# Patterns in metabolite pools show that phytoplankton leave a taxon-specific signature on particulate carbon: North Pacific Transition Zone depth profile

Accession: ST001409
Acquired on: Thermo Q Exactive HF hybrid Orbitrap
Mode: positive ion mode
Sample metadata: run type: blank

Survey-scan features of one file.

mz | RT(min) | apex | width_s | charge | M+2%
88.113 | 10.10 | 5.5e6 | 47 | - | -
148.106 | 10.13 | 5.1e6 | 31 | 1 | -
165.133 | 10.13 | 1.3e6 | 30 | - | -
236.149 | 10.15 | 3.9e7 | 8 | 1 | 1
89.116 | 10.15 | 3.4e5 | 20 | - | -
165.058 | 10.21 | 5.4e5 | 13 | - | -
84.064 | 10.21 | 3.1e5 | 6 | - | -
134.081 | 10.25 | 2.6e6 | 8 | 1 | -
145.061 | 10.25 | 1.6e6 | 7 | 1 | -
151.042 | 10.25 | 3.7e5 | 15 | - | -
112.087 | 10.25 | 2.9e5 | 21 | - | -
132.102 | 10.27 | 6.1e5 | 4 | - | -
195.077 | 10.30 | 1.1e6 | 11 | 1 | -
272.134 | 10.33 | 4.4e5 | 16 | - | -
329.134 | 10.35 | 4.0e6 | 9 | 1 | -
149.063 | 10.35 | 3.5e6 | 8 | 1 | 4
87.045 | 10.35 | 7.9e5 | 8 | - | -
132.102 | 10.35 | 5.3e5 | 30 | - | -
159.077 | 10.35 | 3.2e5 | 9 | - | -
266.160 | 10.39 | 4.5e5 | 10 | 1 | -
259.129 | 10.42 | 2.5e6 | 11 | 1 | 1
223.063 | 10.45 | 7.7e5 | 8 | 1 | 6
90.055 | 10.47 | 4.7e5 | 6 | - | -
289.139 | 10.51 | 4.2e6 | 11 | 1 | 2
176.128 | 10.53 | 6.7e6 | 10 | 1 | -
329.134 | 10.64 | 1.0e7 | 10 | 1 | 2
74.097 | 10.65 | 5.4e6 | 8 | 1 | -
192.123 | 10.65 | 7.8e5 | 10 | 1 | -
156.032 | 10.65 | 3.0e5 | 9 | - | -
311.548 | 10.67 | 3.4e5 | 28 | - | -
554.557 | 10.67 | 2.4e5 | 29 | - | -
191.074 | 10.68 | 4.8e6 | 12 | 1 | 5
190.107 | 10.68 | 8.8e5 | 9 | 1 | -
720.056 | 10.68 | 2.4e5 | 38 | - | -
395.047 | 10.70 | 4.0e5 | 36 | - | -
450.048 | 10.70 | 4.0e5 | 33 | - | -
195.069 | 10.70 | 2.6e5 | 9 | - | -
247.058 | 10.73 | 6.2e5 | 8 | 1 | -
336.053 | 10.75 | 1.3e6 | 38 | - | -
342.044 | 10.75 | 9.7e5 | 39 | - | -
175.108 | 10.75 | 2.4e5 | 8 | - | -
252.144 | 10.76 | 3.1e7 | 9 | 1 | 1
552.060 | 10.76 | 3.0e6 | 31 | - | -
554.057 | 10.76 | 2.4e6 | 31 | - | -
444.057 | 10.76 | 1.6e6 | 32 | 1 | -
721.055 | 10.76 | 1.3e6 | 37 | - | -
550.063 | 10.76 | 1.2e6 | 29 | - | -
116.119 | 10.76 | 8.8e5 | 8 | 1 | -
393.050 | 10.76 | 8.3e5 | 34 | - | -
497.060 | 10.76 | 8.2e5 | 34 | - | -
181.038 | 10.76 | 6.5e5 | 37 | - | -
417.555 | 10.76 | 4.8e5 | 29 | - | -
312.547 | 10.76 | 3.7e5 | 27 | - | -
162.076 | 10.76 | 3.6e5 | 9 | - | -
549.065 | 10.76 | 3.5e5 | 30 | - | -
603.066 | 10.76 | 3.5e5 | 26 | - | -
552.560 | 10.76 | 3.2e5 | 29 | - | -
366.549 | 10.76 | 2.8e5 | 29 | - | -
337.051 | 10.76 | 2.8e5 | 30 | - | -
313.546 | 10.76 | 2.5e5 | 25 | - | -
341.045 | 10.76 | 2.4e5 | 24 | - | -
713.067 | 10.78 | 2.2e7 | 37 | - | -
711.070 | 10.78 | 1.8e7 | 37 | - | -
709.073 | 10.78 | 9.2e6 | 37 | - | -
553.059 | 10.78 | 3.0e6 | 29 | - | -
707.076 | 10.78 | 2.1e6 | 36 | 1 | -
551.062 | 10.78 | 2.0e6 | 30 | - | -
446.054 | 10.78 | 1.9e6 | 35 | 1 | 58
555.056 | 10.78 | 1.5e6 | 31 | - | -
607.060 | 10.78 | 9.8e5 | 26 | - | -
285.047 | 10.78 | 8.5e5 | 36 | - | -
718.059 | 10.78 | 8.1e5 | 30 | - | -
391.053 | 10.78 | 8.0e5 | 35 | - | -
419.552 | 10.78 | 6.0e5 | 27 | - | -
339.048 | 10.78 | 5.9e5 | 32 | - | -
442.060 | 10.78 | 4.9e5 | 37 | 1 | -
420.550 | 10.78 | 4.7e5 | 26 | - | -
660.063 | 10.78 | 3.5e5 | 27 | - | -
389.056 | 10.78 | 3.0e5 | 36 | - | -
553.558 | 10.78 | 2.8e5 | 26 | - | -
495.063 | 10.78 | 2.7e5 | 35 | 1 | -
503.051 | 10.79 | 4.1e5 | 32 | - | -
186.160 | 10.81 | 4.7e5 | 8 | 1 | -
60.082 | 10.81 | 4.3e5 | 5 | - | -
105.104 | 10.81 | 2.9e5 | 5 | - | -
392.051 | 10.81 | 2.4e5 | 28 | - | -
104.107 | 10.82 | 6.9e7 | 5 | 1 | -
499.057 | 10.82 | 1.1e6 | 36 | 1 | 69
605.063 | 10.82 | 8.8e5 | 29 | - | -
714.565 | 10.82 | 3.0e5 | 22 | 1 | 54
715.064 | 10.84 | 1.7e7 | 37 | 1 | 55
719.058 | 10.84 | 3.9e6 | 37 | - | -
714.065 | 10.84 | 3.1e6 | 30 | - | -
712.068 | 10.84 | 3.1e6 | 28 | - | -
179.041 | 10.84 | 1.8e6 | 37 | - | -
710.071 | 10.84 | 1.2e6 | 30 | - | -
606.062 | 10.84 | 9.3e5 | 26 | - | -
556.054 | 10.84 | 8.4e5 | 28 | 1 | -
871.078 | 10.84 | 6.4e5 | 22 | - | -
608.059 | 10.84 | 6.2e5 | 26 | - | -
604.065 | 10.84 | 5.3e5 | 26 | - | -
658.067 | 10.84 | 3.6e5 | 28 | - | -
723.052 | 10.84 | 3.2e5 | 35 | - | -
662.061 | 10.84 | 2.7e5 | 27 | - | -
712.568 | 10.84 | 2.7e5 | 22 | - | -
130.098 | 10.84 | 2.6e5 | 5 | - | -
338.050 | 10.85 | 2.8e6 | 41 | - | -
340.047 | 10.85 | 2.4e6 | 37 | - | -
177.044 | 10.85 | 1.9e6 | 38 | - | -
873.075 | 10.85 | 1.1e6 | 25 | - | -
874.074 | 10.85 | 1.1e6 | 22 | - | -
875.072 | 10.85 | 1.0e6 | 21 | 1 | 48
872.077 | 10.85 | 8.4e5 | 22 | - | -
418.553 | 10.85 | 6.7e5 | 28 | - | -
283.050 | 10.85 | 5.4e5 | 34 | - | -
287.044 | 10.85 | 5.0e5 | 36 | - | -
609.057 | 10.85 | 4.8e5 | 29 | 1 | -
365.550 | 10.85 | 3.9e5 | 26 | - | -
870.080 | 10.85 | 3.5e5 | 19 | - | -
364.552 | 10.85 | 2.8e5 | 28 | - | -
711.570 | 10.85 | 2.6e5 | 12 | - | -
155.029 | 10.87 | 3.4e6 | 5 | 1 | 34
121.068 | 10.87 | 2.9e6 | 5 | 1 | 5
201.123 | 10.87 | 1.3e6 | 6 | 1 | -
101.108 | 10.87 | 5.8e5 | 6 | 1 | -
713.566 | 10.87 | 2.9e5 | 27 | - | -
172.144 | 10.90 | 3.0e5 | 9 | - | -
161.063 | 10.92 | 3.6e5 | 13 | 1 | -
179.074 | 10.93 | 9.0e7 | 7 | 1 | 5
212.095 | 10.93 | 3.5e7 | 84 | 1 | 1
117.055 | 10.93 | 6.9e6 | 7 | 1 | 1
198.011 | 10.93 | 6.7e5 | 10 | - | -
180.073 | 10.93 | 5.7e5 | 7 | - | -
120.066 | 10.93 | 2.4e5 | 5 | - | -
158.081 | 10.95 | 5.3e5 | 8 | 1 | -
135.048 | 10.95 | 4.7e5 | 14 | - | -
246.111 | 10.95 | 4.3e5 | 8 | - | -
99.045 | 10.95 | 3.3e5 | 7 | - | -
200.008 | 10.95 | 2.6e5 | 9 | - | -
156.984 | 10.95 | 2.5e5 | 9 | - | -
245.113 | 10.96 | 6.8e7 | 8 | 1 | 1
347.145 | 10.96 | 1.2e7 | 6 | 1 | 3
148.106 | 10.96 | 4.7e5 | 13 | - | -
329.134 | 10.96 | 3.5e5 | 12 | - | -
230.090 | 10.96 | 3.1e5 | 8 | - | -
131.118 | 10.96 | 3.0e5 | 71 | - | -
176.092 | 10.97 | 1.1e7 | 7 | 1 | 1
111.069 | 10.97 | 1.8e6 | 4 | - | -
116.144 | 10.97 | 9.6e5 | 5 | - | -
130.086 | 10.97 | 8.1e5 | 7 | 1 | -
64.017 | 10.97 | 5.1e5 | 19 | - | -
250.129 | 10.97 | 3.7e5 | 8 | 1 | -
73.077 | 10.97 | 3.2e5 | 22 | - | -
111.056 | 10.97 | 3.2e5 | 11 | - | -
275.135 | 10.99 | 3.8e5 | 14 | - | -
80.948 | 10.99 | 3.5e5 | 12 | - | -
292.036 | 10.99 | 2.9e5 | 10 | - | -
132.066 | 10.99 | 2.5e5 | 8 | - | -
90.056 | 11.00 | 2.8e6 | 7 | 1 | -
234.077 | 11.00 | 2.4e6 | 42 | 1 | 5
171.113 | 11.00 | 1.3e6 | 222 | - | -
139.018 | 11.00 | 1.2e6 | 20 | - | -
125.071 | 11.00 | 4.4e5 | 39 | 1 | -
107.053 | 11.00 | 3.9e5 | 15 | 1 | -
190.108 | 11.00 | 3.7e5 | 14 | 1 | -
99.056 | 11.00 | 3.1e5 | 10 | - | -
132.077 | 11.02 | 1.1e7 | 9 | 1 | -
93.074 | 11.02 | 6.4e6 | 8 | 1 | -
269.105 | 11.02 | 6.0e6 | 10 | 1 | 5
111.069 | 11.02 | 2.2e6 | 8 | 1 | -
156.077 | 11.02 | 1.2e6 | 12 | - | -
312.041 | 11.02 | 7.7e5 | 102 | - | -
110.072 | 11.02 | 6.8e5 | 20 | - | -
63.064 | 11.02 | 3.4e5 | 42 | - | -
157.074 | 11.04 | 7.6e6 | 13 | 1 | -
159.077 | 11.11 | 1.0e6 | 9 | 1 | -
332.076 | 11.11 | 3.2e5 | 20 | - | -
273.148 | 11.13 | 6.1e5 | 47 | - | -
129.066 | 11.13 | 4.1e5 | 13 | - | -
126.022 | 11.14 | 2.2e6 | 16 | 1 | 5
169.986 | 11.14 | 4.0e5 | 19 | - | -
148.004 | 11.14 | 3.8e5 | 17 | - | -
148.043 | 11.14 | 2.4e5 | 8 | - | -
193.053 | 11.16 | 2.1e7 | 12 | 1 | 4
258.110 | 11.16 | 2.0e7 | 11 | 1 | 1
336.088 | 11.16 | 4.8e5 | 10 | 1 | -
280.092 | 11.19 | 1.1e6 | 11 | 1 | -
130.047 | 11.20 | 5.1e5 | 18 | - | -
132.066 | 11.22 | 2.5e5 | 10 | - | -
206.103 | 11.36 | 7.5e5 | 13 | 1 | -
275.071 | 11.39 | 3.8e6 | 10 | 1 | 4
146.092 | 11.39 | 4.6e5 | 9 | - | -
192.069 | 11.42 | 3.4e5 | 10 | - | -
88.076 | 11.45 | 3.2e5 | 49 | - | -
209.048 | 11.48 | 2.4e7 | 13 | 1 | 5
303.119 | 11.50 | 2.0e6 | 12 | 1 | 2
265.074 | 11.50 | 3.3e5 | 11 | 1 | -
363.140 | 11.51 | 3.6e5 | 12 | 1 | -
191.040 | 11.51 | 2.8e5 | 14 | - | -
147.076 | 11.53 | 9.6e6 | 17 | 1 | -
130.050 | 11.53 | 6.5e6 | 17 | 1 | 1
84.045 | 11.53 | 1.2e6 | 17 | 1 | -
169.058 | 11.53 | 5.2e5 | 16 | 1 | -
171.077 | 11.56 | 5.3e5 | 16 | 1 | -
261.056 | 11.56 | 4.6e5 | 11 | 1 | -
102.128 | 11.57 | 2.1e6 | 239 | - | -
291.069 | 11.62 | 7.6e5 | 14 | 1 | -
126.066 | 11.62 | 6.3e5 | 45 | - | -
286.113 | 11.64 | 5.8e5 | 9 | 1 | -
133.061 | 11.64 | 3.5e5 | 11 | 1 | -
282.118 | 11.67 | 2.4e6 | 9 | 1 | 2
588.234 | 11.67 | 5.6e5 | 10 | 1 | 7
376.142 | 11.67 | 2.9e5 | 11 | - | -
377.146 | 11.68 | 2.3e6 | 11 | - | -
372.190 | 11.68 | 1.3e6 | 10 | - | -
353.936 | 11.68 | 1.3e6 | 287 | - | -
365.106 | 11.68 | 5.7e5 | 12 | 1 | -
168.044 | 11.68 | 3.6e5 | 9 | - | -
338.342 | 11.68 | 3.2e5 | 424 | - | -
360.150 | 11.68 | 2.9e5 | 11 | - | -
90.056 | 11.70 | 1.3e6 | 14 | 1 | -
333.129 | 11.71 | 7.3e7 | 12 | 1 | 2
95.061 | 11.71 | 2.3e6 | 220 | - | -
126.066 | 11.71 | 6.4e5 | 176 | - | -
84.064 | 11.71 | 3.6e5 | 269 | - | -
101.071 | 11.73 | 1.7e6 | 68 | 1 | -
112.087 | 11.73 | 1.3e6 | 218 | - | -
87.092 | 11.73 | 1.3e6 | 4 | - | -
124.087 | 11.73 | 1.1e6 | 295 | - | -
90.092 | 11.73 | 6.4e5 | 227 | - | -
135.048 | 11.73 | 5.2e5 | 60 | - | -
193.053 | 11.73 | 5.0e5 | 4 | - | -
99.056 | 11.73 | 4.0e5 | 212 | - | -
103.087 | 11.73 | 3.8e5 | 18 | - | -
126.103 | 11.73 | 3.3e5 | 120 | - | -
76.076 | 11.73 | 2.9e5 | 22 | - | -
109.076 | 11.73 | 2.7e5 | 220 | - | -
130.098 | 11.73 | 2.4e5 | 4 | - | -
355.111 | 11.74 | 5.0e5 | 10 | 1 | -
61.040 | 11.77 | 7.4e5 | 87 | - | -
263.106 | 11.77 | 2.9e5 | 11 | 1 | 14
86.061 | 11.77 | 2.5e5 | 16 | - | -
245.099 | 11.79 | 1.5e7 | 11 | 2 | -
246.097 | 11.79 | 5.7e5 | 12 | 2 | -
489.190 | 11.79 | 3.2e5 | 12 | 1 | -
104.071 | 11.80 | 1.6e6 | 16 | 1 | -
88.113 | 11.86 | 2.9e6 | 54 | 1 | -
118.061 | 11.95 | 4.0e5 | 9 | - | -
106.050 | 11.95 | 2.8e5 | 13 | - | -
137.063 | 11.97 | 1.7e6 | 35 | - | -
348.071 | 11.97 | 7.9e5 | 11 | 1 | -
564.144 | 11.97 | 6.3e5 | 10 | 1 | 5
397.020 | 11.97 | 3.1e5 | 13 | 1 | -
353.056 | 11.98 | 4.5e6 | 11 | 1 | 2
375.038 | 11.98 | 8.0e5 | 13 | 1 | -
76.040 | 12.00 | 8.5e5 | 11 | - | -
128.954 | 12.12 | 3.2e5 | 32 | - | -
216.063 | 12.14 | 3.0e5 | 9 | 1 | -
225.043 | 12.16 | 5.9e5 | 9 | 1 | -
175.071 | 12.22 | 3.0e5 | 9 | 1 | -
176.103 | 12.25 | 2.9e5 | 10 | - | -
63.064 | 12.31 | 4.1e5 | 60 | - | -
285.145 | 12.34 | 1.2e6 | 12 | 2 | -
399.145 | 12.34 | 3.6e5 | 12 | 1 | -
192.024 | 12.36 | 8.1e5 | 9 | 1 | -
308.116 | 12.36 | 5.5e5 | 8 | 1 | -
250.051 | 12.36 | 4.1e5 | 9 | 1 | 8
148.060 | 12.37 | 1.7e7 | 8 | 1 | 1
62.061 | 12.37 | 1.4e7 | 103 | - | -
130.050 | 12.37 | 3.7e6 | 8 | 1 | -
84.045 | 12.37 | 2.1e6 | 8 | 1 | -
184.073 | 12.37 | 1.6e6 | 13 | 1 | -
102.055 | 12.37 | 8.0e5 | 8 | 1 | -
171.077 | 12.37 | 3.9e5 | 7 | 1 | -
281.013 | 12.39 | 3.6e5 | 9 | - | -
259.031 | 12.42 | 1.3e6 | 9 | 1 | 10
372.190 | 12.51 | 3.3e5 | 8 | - | -
377.146 | 12.53 | 8.8e5 | 12 | - | -
162.076 | 12.54 | 2.8e5 | 7 | - | -
134.045 | 12.61 | 8.7e5 | 9 | - | -
178.009 | 12.61 | 3.2e5 | 9 | - | -
264.090 | 12.62 | 2.9e5 | 8 | 1 | -
439.143 | 12.67 | 2.9e5 | 10 | 1 | -
128.954 | 12.84 | 5.1e5 | 27 | - | -
104.107 | 12.98 | 4.3e5 | 28 | - | -
167.023 | 13.11 | 2.5e5 | 8 | - | -
296.046 | 13.15 | 4.8e5 | 200 | - | -
216.995 | 13.23 | 2.9e5 | 9 | - | -
173.031 | 13.24 | 5.6e5 | 8 | - | -
180.045 | 13.79 | 4.2e5 | 219 | - | -
355.934 | 14.03 | 5.7e5 | 284 | - | -
87.092 | 14.03 | 3.6e5 | 155 | - | -
111.056 | 14.11 | 2.4e5 | 34 | - | -
64.017 | 14.22 | 2.7e5 | 54 | - | -
403.135 | 14.22 | 2.4e5 | 10 | 1 | -
369.051 | 14.29 | 5.6e5 | 17 | 1 | -
391.032 | 14.29 | 2.5e5 | 18 | - | -
139.018 | 14.36 | 1.6e6 | 199 | 1 | -
128.954 | 14.37 | 9.8e5 | 71 | - | -
202.922 | 14.37 | 2.5e5 | 61 | - | -
137.984 | 14.37 | 2.4e5 | 85 | - | -
62.982 | 14.42 | 2.6e5 | 70 | - | -
97.992 | 14.45 | 4.9e5 | 195 | - | -
164.921 | 14.54 | 3.2e5 | 4 | - | -
142.939 | 14.56 | 3.4e5 | 4 | - | -
233.915 | 14.59 | 1.6e6 | 537 | - | -
144.982 | 14.63 | 1.3e7 | 652 | 1 | 44
116.144 | 14.63 | 1.5e6 | 233 | 1 | -
822.991 | 14.65 | 1.8e6 | 16 | 1 | 35
250.018 | 14.65 | 1.7e6 | 21 | - | -
365.011 | 14.65 | 9.7e5 | 19 | - | -
765.494 | 14.65 | 3.9e5 | 14 | - | -
249.020 | 14.65 | 3.2e5 | 22 | - | -
232.991 | 14.65 | 3.1e5 | 21 | - | -
60.064 | 14.66 | 2.8e5 | 26 | - | -
460.983 | 14.68 | 4.6e5 | 16 | - | -
880.488 | 14.68 | 3.6e5 | 11 | 1 | 31
364.013 | 14.68 | 2.5e5 | 19 | - | -
593.003 | 14.70 | 7.5e6 | 17 | 1 | 24
478.009 | 14.70 | 6.3e6 | 18 | 1 | 17
707.997 | 14.70 | 4.8e6 | 16 | 1 | 28
575.977 | 14.70 | 6.8e5 | 15 | 1 | -
250.026 | 14.70 | 2.8e5 | 23 | - | -
766.493 | 14.70 | 2.5e5 | 15 | - | -
650.501 | 14.70 | 2.5e5 | 12 | 1 | 18
133.028 | 14.71 | 2.5e7 | 23 | 1 | 5
248.022 | 14.71 | 1.7e7 | 21 | - | -
363.015 | 14.71 | 7.4e6 | 19 | - | -
230.995 | 14.71 | 3.4e6 | 19 | - | -
90.092 | 14.72 | 4.0e5 | 11 | - | -
265.003 | 14.74 | 5.3e5 | 73 | - | -
147.984 | 14.74 | 2.8e5 | 632 | - | -
190.957 | 14.80 | 3.2e5 | 205 | - | -
292.014 | 14.82 | 2.8e5 | 92 | - | -
250.988 | 14.85 | 4.6e6 | 112 | - | -
260.001 | 14.90 | 3.5e5 | 53 | - | -
103.956 | 14.91 | 2.5e5 | 636 | - | -
188.958 | 14.93 | 3.4e5 | 238 | - | -
268.014 | 14.94 | 4.8e5 | 144 | - | -
84.064 | 14.94 | 2.6e5 | 10 | - | -
132.102 | 15.18 | 3.0e5 | 349 | - | -
237.911 | 15.20 | 3.3e5 | 247 | - | -
235.913 | 15.26 | 1.4e6 | 533 | - | -
61.040 | 15.31 | 7.6e5 | 184 | - | -
133.028 | 15.98 | 2.6e5 | 31 | - | -
312.041 | 16.20 | 3.8e5 | 183 | - | -
104.071 | 16.20 | 3.1e5 | 210 | - | -
262.888 | 16.46 | 3.2e5 | 76 | - | -
142.939 | 16.62 | 5.0e5 | 93 | - | -
161.063 | 16.74 | 4.5e5 | 26 | 2 | -
240.957 | 16.96 | 2.4e5 | 71 | - | -
164.921 | 17.02 | 4.3e5 | 65 | - | -
170.068 | 17.04 | 6.9e6 | 20 | 2 | -
179.074 | 17.04 | 8.6e5 | 19 | - | -
171.066 | 17.04 | 6.3e5 | 19 | 2 | -
277.111 | 17.04 | 5.8e5 | 18 | 1 | -
99.045 | 17.04 | 2.8e5 | 21 | - | -
128.954 | 17.51 | 9.0e5 | 29 | - | -
147.113 | 17.51 | 3.1e5 | 25 | - | -
202.922 | 17.56 | 2.6e5 | 28 | - | -
87.092 | 17.59 | 2.3e6 | 4 | - | -
101.071 | 17.59 | 1.5e6 | 4 | - | -
111.092 | 17.59 | 6.7e5 | 4 | - | -
156.991 | 17.59 | 5.8e5 | 4 | - | -
97.077 | 17.59 | 5.4e5 | 4 | - | -
126.103 | 17.59 | 5.3e5 | 4 | - | -
98.072 | 17.59 | 4.8e5 | 4 | - | -
85.077 | 17.59 | 3.5e5 | 4 | - | -
130.098 | 17.59 | 3.5e5 | 4 | - | -
102.067 | 17.59 | 3.2e5 | 4 | - | -
117.066 | 17.59 | 3.2e5 | 4 | - | -
103.087 | 17.59 | 3.1e5 | 3 | - | -
89.071 | 17.59 | 2.6e5 | 4 | - | -
140.082 | 17.59 | 2.6e5 | 4 | - | -
129.102 | 17.59 | 2.4e5 | 5 | - | -
114.103 | 17.59 | 2.4e5 | 4 | - | -
111.056 | 17.61 | 2.4e5 | 196 | - | -
296.046 | 17.62 | 7.2e5 | 335 | 1 | -
64.017 | 17.78 | 2.4e5 | 132 | - | -
62.982 | 17.81 | 2.4e5 | 21 | - | -
175.119 | 18.12 | 5.2e6 | 24 | - | -
176.122 | 18.19 | 3.2e5 | 23 | 1 | -
62.982 | 18.52 | 2.8e5 | 41 | - | -
257.933 | 19.35 | 5.7e5 | 11 | - | -
262.888 | 19.35 | 2.6e5 | 13 | - | -
137.984 | 20.71 | 4.3e5 | 263 | - | -
126.066 | 20.94 | 2.6e5 | 62 | - | -
74.097 | 21.95 | 2.8e6 | 652 | - | -
128.954 | 21.95 | 2.3e6 | 224 | - | -
